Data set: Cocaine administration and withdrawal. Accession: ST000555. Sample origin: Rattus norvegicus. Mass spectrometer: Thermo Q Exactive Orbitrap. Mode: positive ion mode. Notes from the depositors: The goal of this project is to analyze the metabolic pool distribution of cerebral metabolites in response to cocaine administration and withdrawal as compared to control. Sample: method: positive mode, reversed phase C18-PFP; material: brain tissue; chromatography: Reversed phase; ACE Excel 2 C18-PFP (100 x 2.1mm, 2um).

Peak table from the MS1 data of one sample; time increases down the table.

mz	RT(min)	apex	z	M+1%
154.8	0.51	8.9e4	-	-
129.2	0.53	4.7e4	-	-
402.5	0.54	7.7e4	-	-
308.3	0.54	6.6e4	-	-
184.2	0.54	6.1e4	-	-
216.9	0.54	5.1e4	-	-
630.4	0.54	3.9e4	-	-
445.9	0.54	3.5e4	-	-
643.0	0.54	3.4e4	-	-
305.8	0.54	9.0e4	-	-
332.7	0.54	7.5e4	-	-
184.7	0.54	6.8e4	-	-
247.9	0.54	5.0e4	-	-
657.3	0.54	4.9e4	-	-
545.3	0.54	3.3e4	-	-
522.5	0.54	3.3e4	-	-
583.8	0.54	3.2e4	-	-
400.5	0.55	1.0e5	-	-
416.6	0.55	5.6e4	-	-
235.9	0.55	5.2e4	-	-
142.7	0.55	4.7e4	-	-
439.3	0.55	3.5e4	-	-
234.0	0.56	1.5e5	-	-
246.8	0.56	1.1e5	-	-
304.0	0.56	8.7e4	-	-
120.2	0.56	8.0e4	-	-
194.9	0.56	6.7e4	-	-
558.8	0.56	5.2e4	-	-
204.3	0.56	5.1e4	-	-
286.6	0.56	4.5e4	-	-
262.8	0.56	4.2e4	-	-
86.3	0.56	4.0e4	-	-
403.6	0.56	3.4e4	-	-
423.8	0.56	3.4e4	-	-
509.0	0.56	3.3e4	-	-
401.6	0.56	1.1e5	-	-
251.1	0.56	8.1e4	-	-
248.8	0.56	7.8e4	-	-
473.7	0.56	4.8e4	-	-
701.1	0.56	4.6e4	-	-
